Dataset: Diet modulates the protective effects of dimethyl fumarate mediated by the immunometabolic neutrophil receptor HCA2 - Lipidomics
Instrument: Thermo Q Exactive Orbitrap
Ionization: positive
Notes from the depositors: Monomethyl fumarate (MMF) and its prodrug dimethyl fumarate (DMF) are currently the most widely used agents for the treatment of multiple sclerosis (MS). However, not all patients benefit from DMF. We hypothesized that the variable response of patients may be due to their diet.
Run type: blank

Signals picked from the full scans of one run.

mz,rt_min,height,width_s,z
948.818,25.93,2.5e4,124,-
1209.788,25.93,2.3e4,56,-
301.142,25.93,2.1e4,118,-
924.773,25.93,1.8e4,15,-
801.859,25.95,4.8e4,836,-
1047.800,25.95,2.1e4,53,-
1088.783,25.97,1.9e4,18,-
813.848,25.97,1.8e4,18,-
873.837,25.97,1.8e4,16,-
882.763,25.97,1.7e4,12,-
476.134,25.97,1.6e4,27,-
277.199,25.97,1.4e4,12,-
910.901,25.99,2.0e4,30,-
1104.747,25.99,2.0e4,28,-
1821.956,25.99,2.0e4,14,-
1183.774,25.99,1.8e4,15,-
1396.762,25.99,1.7e4,15,-
482.406,25.99,1.7e4,12,-
901.812,26.02,2.2e4,66,-
722.865,26.02,1.9e4,18,-
665.883,26.06,5.0e4,883,-
1003.854,26.06,2.1e4,38,-
935.864,26.06,2.0e4,47,-
483.460,26.08,2.0e4,5,-
1049.762,26.08,2.0e4,11,-
680.870,26.08,1.7e4,15,-
416.051,26.08,1.6e4,12,-
1034.769,26.10,2.1e4,12,-
1112.162,26.10,1.8e4,32,-
966.832,26.10,1.8e4,12,-
1236.737,26.10,1.7e4,15,-
1052.771,26.10,1.7e4,18,-
496.422,26.10,1.6e4,19,-
414.270,26.13,4.3e4,856,-
747.080,26.13,3.2e4,867,-
1077.800,26.13,2.1e4,12,-
1087.018,26.13,1.9e4,22,-
708.512,26.13,1.9e4,30,-
540.449,26.13,1.8e4,56,-
913.789,26.13,1.8e4,42,-
551.549,26.13,1.7e4,23,-
687.647,26.13,1.6e4,11,-
617.514,26.13,1.6e4,22,-
919.818,26.15,2.2e4,10,-
1022.830,26.15,2.2e4,20,-
790.852,26.15,2.1e4,63,-
970.771,26.15,2.1e4,46,-
825.697,26.15,1.6e4,12,-
1166.216,26.17,3.6e4,420,-
1080.103,26.17,1.9e4,16,-
434.473,26.17,1.7e4,15,-
749.684,26.17,1.5e4,10,-
1034.822,26.19,1.8e4,13,-
760.223,26.19,1.8e4,16,-
1342.788,26.19,1.7e4,23,-
858.841,26.22,2.4e4,166,-
507.460,26.22,1.6e4,9,-
748.776,26.22,1.6e4,18,-
813.697,26.26,2.0e4,40,-
1277.775,26.26,1.8e4,11,-
938.751,26.26,1.7e4,15,-
623.617,26.26,1.7e4,17,-
933.795,26.29,2.7e4,67,-
1104.747,26.29,2.2e4,37,-
722.865,26.29,2.2e4,71,-
421.329,26.29,2.0e4,13,-
808.740,26.29,1.8e4,22,-
874.790,26.29,1.7e4,24,-
579.580,26.31,1.9e4,8,-
1332.761,26.31,1.8e4,11,-
734.692,26.31,1.8e4,40,-
789.751,26.31,1.7e4,16,-
568.922,26.31,1.6e4,16,-
802.870,26.33,2.4e4,61,-
846.815,26.33,2.3e4,62,-
1071.841,26.33,1.7e4,25,-
502.973,26.33,1.7e4,11,-
853.729,26.35,2.0e4,27,-
873.836,26.35,1.9e4,9,-
505.864,26.35,1.7e4,25,-
603.536,26.35,1.6e4,9,-
1049.134,26.38,2.0e4,21,-
1210.799,26.38,1.9e4,27,-
650.663,26.38,1.7e4,22,-
416.051,26.38,1.5e4,9,-
709.876,26.40,1.7e4,12,-
936.738,26.40,1.6e4,31,-
481.890,26.42,1.9e4,16,-
1522.978,26.42,1.8e4,9,-
1016.805,26.42,1.7e4,14,-
622.606,26.44,1.9e4,8,-
482.406,26.44,1.9e4,30,-
577.873,26.44,1.9e4,11,-
731.902,26.46,2.1e4,18,-
628.837,26.46,1.8e4,19,-
721.580,26.46,1.7e4,23,-
1049.763,26.49,2.0e4,18,-
1130.792,26.49,1.6e4,19,-
692.919,26.51,2.4e4,245,-
1184.760,26.51,2.0e4,11,-
1342.788,26.51,2.0e4,23,-
922.843,26.51,1.7e4,11,-
591.590,26.51,1.7e4,10,-
433.366,26.53,2.7e4,284,-
898.844,26.53,1.9e4,35,-
996.336,26.53,1.6e4,8,-
930.779,26.56,2.3e4,133,-
687.646,26.56,2.2e4,56,-
1155.817,26.56,2.0e4,37,-
799.680,26.56,1.9e4,12,-
1125.813,26.58,2.5e4,36,-
1210.243,26.58,2.5e4,107,-
966.832,26.58,1.9e4,26,-
1223.284,26.60,2.3e4,23,-
789.751,26.60,1.9e4,40,-
1236.738,26.60,1.9e4,18,-
816.844,26.60,1.8e4,15,-
638.948,26.60,1.8e4,16,-
706.935,26.60,1.7e4,24,-
933.795,26.63,2.0e4,56,-
924.773,26.65,2.1e4,17,-
886.770,26.65,1.9e4,18,-
434.473,26.65,1.8e4,15,-
507.460,26.65,1.7e4,11,-
748.856,26.65,1.6e4,11,-
481.890,26.67,2.6e4,7,-
746.768,26.67,2.2e4,84,-
607.511,26.67,2.0e4,75,-
901.811,26.67,2.0e4,49,-
655.855,26.67,1.8e4,31,-
1193.799,26.67,1.6e4,8,-
954.841,26.70,2.8e4,206,-
911.813,26.70,2.3e4,30,-
919.816,26.70,2.1e4,32,-
675.879,26.70,2.1e4,17,-
905.839,26.70,2.0e4,19,-
679.900,26.70,2.0e4,50,-
625.122,26.72,2.1e4,8,-
910.901,26.72,1.9e4,19,-
579.479,26.72,1.9e4,12,-
421.329,26.72,1.6e4,14,-
1130.793,26.74,2.2e4,19,-
1050.775,26.74,2.1e4,64,-
628.837,26.74,1.8e4,14,-
964.872,26.74,1.7e4,11,-
579.516,26.74,1.5e4,12,-
469.330,26.78,2.1e4,190,-
511.474,26.78,2.0e4,13,-
540.449,26.80,1.7e4,24,-
1087.021,26.80,1.7e4,19,-
1071.838,26.83,2.2e4,15,-
1210.798,26.83,2.1e4,11,-
489.146,26.83,1.9e4,105,-
1210.242,26.85,1.8e4,24,-
799.681,26.85,1.8e4,12,-
591.590,26.87,2.0e4,9,-
805.842,26.87,1.8e4,12,-
608.396,26.90,1.7e4,22,-
813.697,26.90,1.4e4,7,-
843.833,26.92,2.1e4,27,-
1332.759,26.92,2.0e4,36,-
1034.820,26.92,1.7e4,15,-
579.479,26.92,1.7e4,8,-
721.579,26.92,1.7e4,12,-
1098.811,26.94,2.5e4,34,-
979.808,26.94,2.5e4,117,-
873.838,26.94,2.1e4,11,-
1115.786,26.94,1.9e4,7,-
1396.758,26.94,1.8e4,8,-
855.744,26.94,1.7e4,8,-
614.485,26.96,2.1e4,34,-
966.833,26.96,2.0e4,18,-
666.593,26.96,2.0e4,132,-
813.848,26.96,1.7e4,42,-
496.492,26.96,1.7e4,24,-
1116.773,26.99,2.8e4,166,-
1034.769,26.99,2.2e4,18,-
1104.745,26.99,2.2e4,14,-
942.966,26.99,1.9e4,23,-
897.881,26.99,1.7e4,14,-
1195.250,27.01,2.6e4,173,-
1033.050,27.01,2.4e4,235,-
882.763,27.01,2.2e4,79,-
569.979,27.01,2.0e4,95,-
1222.996,27.01,1.9e4,23,-
810.756,27.01,1.8e4,35,-
825.696,27.01,1.8e4,14,-
623.616,27.01,1.5e4,16,-
1223.284,27.04,2.3e4,44,-
983.821,27.04,2.1e4,11,-
483.460,27.04,1.8e4,71,-
964.871,27.04,1.8e4,11,-
922.842,27.04,1.7e4,23,-
766.809,27.04,1.7e4,12,-
1043.807,27.06,1.9e4,8,-
802.827,27.06,1.8e4,15,-
779.855,27.06,1.5e4,13,-
749.683,27.06,1.5e4,18,-
1003.852,27.08,2.3e4,51,-
567.573,27.08,1.7e4,8,-
